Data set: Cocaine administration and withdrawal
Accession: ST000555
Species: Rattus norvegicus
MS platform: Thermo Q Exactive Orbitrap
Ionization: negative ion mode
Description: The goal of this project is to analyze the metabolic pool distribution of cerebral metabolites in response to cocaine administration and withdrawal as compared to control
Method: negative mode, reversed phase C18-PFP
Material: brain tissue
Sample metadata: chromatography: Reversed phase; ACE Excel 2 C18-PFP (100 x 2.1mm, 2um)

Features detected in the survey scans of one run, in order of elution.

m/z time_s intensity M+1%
147.0 36 1.9e6 6
129.0 36 3.1e5 8
133.0 36 2.2e5 6
356.9 36 2.0e5 -
259.0 36 1.9e5 12
454.7 36 1.1e5 -
87.0 36 9.4e4 -
103.0 36 8.9e4 -
115.0 36 8.0e4 -
97.0 36 1.1e6 1
292.9 36 8.0e5 -
171.0 36 6.8e5 4
268.9 36 6.4e5 4
366.8 36 4.9e5 4
390.7 36 3.5e5 -
464.6 36 1.5e5 4
343.0 36 1.2e5 -
245.0 36 1.0e5 -
117.0 36 9.2e4 -
440.7 36 8.3e4 6
177.0 36 7.7e4 -
488.7 36 7.3e4 -
145.0 36 5.1e4 -
300.1 36 2.6e5 9
397.9 36 2.3e5 34
495.7 36 1.1e5 13
174.1 36 9.8e4 16
472.0 36 6.8e4 -
161.0 36 4.9e4 11
430.9 37 1.5e5 14
386.9 37 6.9e4 22
531.6 37 6.8e4 -
188.1 37 5.1e4 -
355.8 37 4.4e4 -
333.1 37 2.0e6 11
146.0 37 1.7e6 -
244.0 37 3.0e5 -
258.0 37 2.3e5 -
289.1 37 1.4e5 -
132.0 37 1.3e5 -
140.1 37 1.2e5 -
102.0 37 1.1e5 -
238.0 37 6.9e4 -
128.0 37 5.5e4 -
218.1 37 7.3e4 11
329.0 37 5.3e4 -
426.9 37 4.7e4 14
666.9 37 4.6e4 42
195.0 38 2.0e6 8
165.0 38 2.4e5 -
135.0 38 1.8e5 -
124.0 39 4.4e5 -
104.0 39 2.0e5 -
244.9 39 1.9e5 12
266.9 39 8.7e4 -
236.1 39 8.1e4 24
308.0 39 5.4e4 30
513.5 39 4.6e4 -
208.0 39 4.6e4 -
89.0 39 2.1e6 4
214.1 39 6.6e5 10
145.0 39 2.0e5 -
311.0 39 5.5e4 -
188.0 39 5.2e4 -
228.9 39 4.8e4 -
272.9 39 4.7e4 -
88.0 40 5.2e5 -
284.1 40 5.9e4 -
291.1 40 5.1e4 -
118.0 40 6.6e5 -
305.1 40 2.5e5 17
269.1 40 1.1e5 -
275.1 40 9.6e4 -
400.9 40 8.6e4 -
276.1 40 8.3e4 -
304.2 40 6.4e4 -
388.1 40 5.1e4 -
314.0 40 4.8e4 -
298.1 41 2.8e5 17
332.2 41 1.8e5 -
373.1 41 1.5e5 33
268.0 41 1.1e5 -
286.1 41 1.0e5 -
393.9 41 9.7e4 -
318.1 41 8.0e4 -
278.9 41 7.3e4 -
116.9 41 6.4e4 -
260.9 41 5.6e4 -
395.0 41 5.1e4 -
225.0 41 5.0e4 -
179.0 41 2.1e6 6
186.0 41 7.8e5 12
366.1 41 4.8e5 18
358.9 41 3.8e5 21
185.1 41 3.4e5 -
325.1 41 2.3e5 25
119.0 41 2.1e5 -
373.0 41 1.8e5 28
184.1 41 1.1e5 -
404.0 41 9.6e4 -
143.0 41 7.6e4 -
93.1 41 7.1e4 -
372.2 41 6.7e4 -
435.9 41 6.5e4 -
262.9 41 5.5e4 18
403.0 41 5.4e4 -
280.1 41 4.9e4 -
149.1 41 4.5e4 -
365.3 41 1.6e5 -
101.0 41 1.4e5 11
113.0 41 1.2e5 -
397.0 41 6.1e4 -
232.1 41 4.7e4 -
324.3 41 4.4e4 -
175.1 41 4.4e4 -
164.0 42 1.9e5 -
344.0 42 1.8e5 23
87.0 42 1.2e5 -
351.1 42 1.1e5 36
250.1 42 8.6e4 -
350.2 42 4.9e4 -
151.1 42 4.7e4 -
155.1 42 9.5e5 8
308.1 42 1.7e5 -
376.1 42 1.5e5 18
315.1 42 1.1e5 18
353.1 42 1.0e5 35
385.1 42 5.0e4 -
173.1 43 4.4e5 9
128.0 43 4.1e5 -
165.0 43 8.2e4 -
347.0 43 7.1e4 -
515.2 43 1.0e5 23
357.1 43 7.0e4 -
689.0 43 4.8e4 -
167.0 43 4.2e6 8
335.0 43 1.5e6 14
502.4 43 5.4e4 -
670.7 43 4.9e4 -
91.0 44 2.5e6 4
135.0 44 4.5e5 5
947.7 44 4.7e4 30
154.0 44 6.1e5 -
509.0 44 4.2e5 25
612.0 44 1.3e5 27
953.9 44 1.2e5 27
183.0 44 6.8e4 -
321.9 44 5.9e4 -
883.0 44 5.4e4 46
438.0 44 5.2e4 30
683.0 45 3.3e5 32
496.1 45 2.6e5 25
161.0 45 1.7e5 8
889.2 45 6.9e4 32
715.0 45 6.5e4 44
598.9 45 4.9e4 38
340.9 45 7.0e5 11
786.0 45 1.1e5 30
889.0 45 7.5e4 29
221.1 45 6.1e4 -
387.0 45 4.4e4 -
114.0 45 6.0e5 8
375.0 45 8.0e4 -
129.0 45 5.2e4 -
207.8 45 5.0e4 15
166.1 46 6.7e4 -
347.1 47 6.3e4 12
316.1 47 5.3e4 16
174.1 47 4.9e4 -
253.1 48 1.1e6 11
507.0 48 9.5e4 20
427.1 49 1.0e5 17
173.1 49 1.4e5 -
677.1 50 8.2e4 34
503.0 50 8.6e5 20
389.1 52 1.3e5 21
196.1 52 8.0e4 -
116.0 53 6.8e5 6
179.0 54 1.6e5 8
304.0 55 1.2e5 15
151.0 55 8.0e5 7
817.1 56 9.1e4 35
382.1 56 3.8e5 16
533.8 56 1.1e5 20
665.1 57 4.4e5 25
415.2 58 1.0e5 17
196.0 59 1.3e5 -
190.0 59 8.9e4 9
283.1 61 7.8e4 11
160.0 61 7.1e4 -
665.1 61 3.7e5 26
201.1 61 5.3e4 14
226.1 62 9.8e4 15
181.0 63 1.6e5 7
111.0 63 1.0e5 -
243.1 63 8.6e4 12
366.1 63 6.3e4 15
363.0 63 4.8e4 16
192.0 64 2.2e5 10
151.0 65 5.7e5 8
299.9 65 4.9e4 15
148.0 66 2.4e5 7
349.2 66 9.7e4 15
979.1 66 9.1e4 42
976.0 66 8.7e4 36
755.1 68 2.2e5 26
122.0 68 7.5e4 8
377.2 68 6.5e4 8
827.1 69 9.3e5 30
183.0 69 7.3e4 -
299.0 71 4.5e4 13
135.0 75 1.0e5 8
168.0 75 8.5e4 10
963.0 75 4.7e4 45
989.1 78 1.3e6 38
223.0 79 9.9e4 14
242.1 80 1.6e5 13
236.1 83 9.1e4 10
130.0 83 8.3e5 6
818.3 83 3.1e5 27
818.9 83 2.1e5 -
737.4 83 1.5e5 28
344.2 83 5.0e4 13
899.4 84 3.7e5 27
278.1 84 3.0e5 11
980.9 84 2.0e5 15
557.0 84 1.6e5 25
401.2 84 4.4e4 26
980.4 85 2.4e5 27
318.0 85 1.1e5 11
521.9 86 1.6e5 -
243.0 86 1.2e6 10
486.9 86 5.4e5 19
111.0 86 4.3e5 -
344.0 86 6.8e4 19
587.9 86 6.6e4 30
133.0 86 8.6e5 8
393.0 86 9.0e4 15
377.0 86 7.0e4 16
329.1 86 5.1e4 19
386.2 86 4.6e4 20
130.0 87 1.1e6 7
374.0 87 1.1e5 16
179.1 87 5.0e4 14
423.0 87 4.8e4 32
462.0 87 9.7e4 19
553.9 87 6.7e4 -
310.1 88 7.6e4 15
218.1 88 1.8e6 11
437.0 88 5.0e5 22
476.1 88 6.3e4 19
204.0 89 1.1e5 14
257.1 89 7.6e4 11
384.2 89 7.8e4 17
247.0 90 8.9e4 11
443.2 91 3.1e5 23
314.1 92 8.7e4 17
216.1 92 4.8e4 13
405.1 93 2.3e5 16
673.1 94 1.4e5 26
267.1 94 2.4e6 12
534.9 94 4.1e5 25
802.9 94 2.7e5 35
275.1 94 1.8e5 14
135.0 94 5.6e4 5
429.2 95 1.1e5 21
697.1 95 6.9e4 27
283.1 96 1.8e5 17
380.3 96 1.3e5 17
282.1 97 7.8e5 -
412.1 97 9.4e4 21
565.0 97 8.4e4 23
170.0 97 8.2e4 -
848.0 97 5.3e4 46
203.0 98 8.1e4 11
344.0 100 9.8e4 17
210.0 101 9.8e4 12
274.1 101 7.2e4 15
176.0 102 4.5e4 11
369.2 103 1.5e5 20
314.1 103 7.3e4 22
238.0 104 7.2e4 18
416.2 106 1.1e5 23
279.1 106 7.0e4 23
426.1 107 5.7e4 23
252.1 107 9.4e4 14
369.2 108 1.4e5 18
585.0 109 6.1e5 24
292.1 109 4.9e5 13
207.1 109 8.2e4 -
281.1 110 5.7e4 11
233.0 111 4.0e5 9
243.1 111 4.4e4 14
296.1 112 1.3e5 14
364.2 112 1.0e5 18
411.2 114 4.7e4 16
453.3 114 4.6e4 -
220.0 115 1.4e5 8
172.1 116 1.0e6 9
249.1 116 9.9e4 14
188.0 116 2.8e5 12
171.2 116 7.4e4 -
549.2 117 5.1e4 36
368.2 117 8.1e4 -
164.0 118 1.8e6 10
328.9 118 1.0e5 24
683.2 118 7.9e4 44
274.0 118 3.3e5 12
434.1 118 6.7e4 32
217.0 118 1.3e5 -
222.0 119 1.2e5 13
304.1 120 7.2e4 12
345.1 122 5.1e4 24
416.1 123 7.0e4 19
258.1 124 1.9e5 10
518.2 124 1.7e5 24
235.1 124 6.8e4 14
144.0 127 7.0e4 10
363.1 127 5.0e4 21
188.0 128 4.8e5 11
326.1 128 2.7e5 18
515.0 128 1.4e5 29
165.1 128 7.1e4 10
653.0 128 5.0e4 42
518.2 129 6.7e4 37
683.0 129 1.1e5 30
356.1 130 1.8e6 17
712.9 130 1.2e6 28
751.8 130 6.2e4 21
722.0 130 1.0e5 39
208.1 131 3.0e6 12
417.1 131 7.9e5 26
365.1 131 5.0e5 16
207.2 131 3.6e5 -
416.2 131 3.3e5 -
573.9 131 2.7e5 32
564.8 131 2.7e5 48
648.4 131 1.1e5 47
560.9 131 8.7e4 31
573.2 131 6.1e4 -
439.3 131 5.6e4 18
731.2 131 5.2e4 31
413.0 131 1.4e5 -
570.0 131 8.6e4 21
643.3 131 4.5e4 -
412.1 131 2.3e5 -
272.1 131 1.1e5 16
500.3 131 8.4e4 25
568.8 131 7.0e4 -
549.2 131 6.1e4 36
203.1 132 2.7e6 25
544.1 132 1.3e5 39
427.2 132 5.2e4 -
407.0 132 9.0e5 25
633.3 132 1.5e5 44
429.2 132 7.6e4 32
839.2 132 4.6e4 60
241.2 133 9.6e4 15
222.1 133 9.4e4 11
356.1 135 2.3e5 19
249.1 137 1.8e5 14
176.0 138 1.1e5 13
194.1 139 4.5e5 11
122.0 143 5.3e4 8
389.1 143 6.1e4 23
444.1 144 4.8e4 25
269.1 145 5.1e4 19
261.1 148 1.1e5 16
224.0 148 8.2e4 -
231.1 148 4.6e4 19
202.1 152 1.1e5 13
414.2 157 2.7e5 20
389.1 158 4.0e5 18
225.1 160 6.2e4 15
236.1 162 1.3e5 13
446.1 164 1.2e5 23
424.1 164 5.5e4 25
422.1 164 6.4e4 -
414.1 164 3.6e5 22
814.9 164 5.5e4 43
187.0 165 1.1e5 9
400.2 166 2.7e5 25
800.9 166 4.7e4 40
739.1 170 1.3e5 19
398.9 175 6.0e5 24
620.1 175 1.0e5 40
821.0 175 9.8e4 42
618.1 175 9.1e4 40
818.9 175 8.2e4 41
471.2 175 6.0e4 29
622.2 175 5.6e4 32
822.9 175 5.3e4 35
198.0 175 4.4e6 12
200.0 175 1.4e6 9
396.9 175 1.0e6 22
419.1 175 9.6e4 31
421.1 175 6.4e4 34
841.1 175 4.4e4 52
396.2 175 7.2e4 -
736.0 176 1.6e5 41
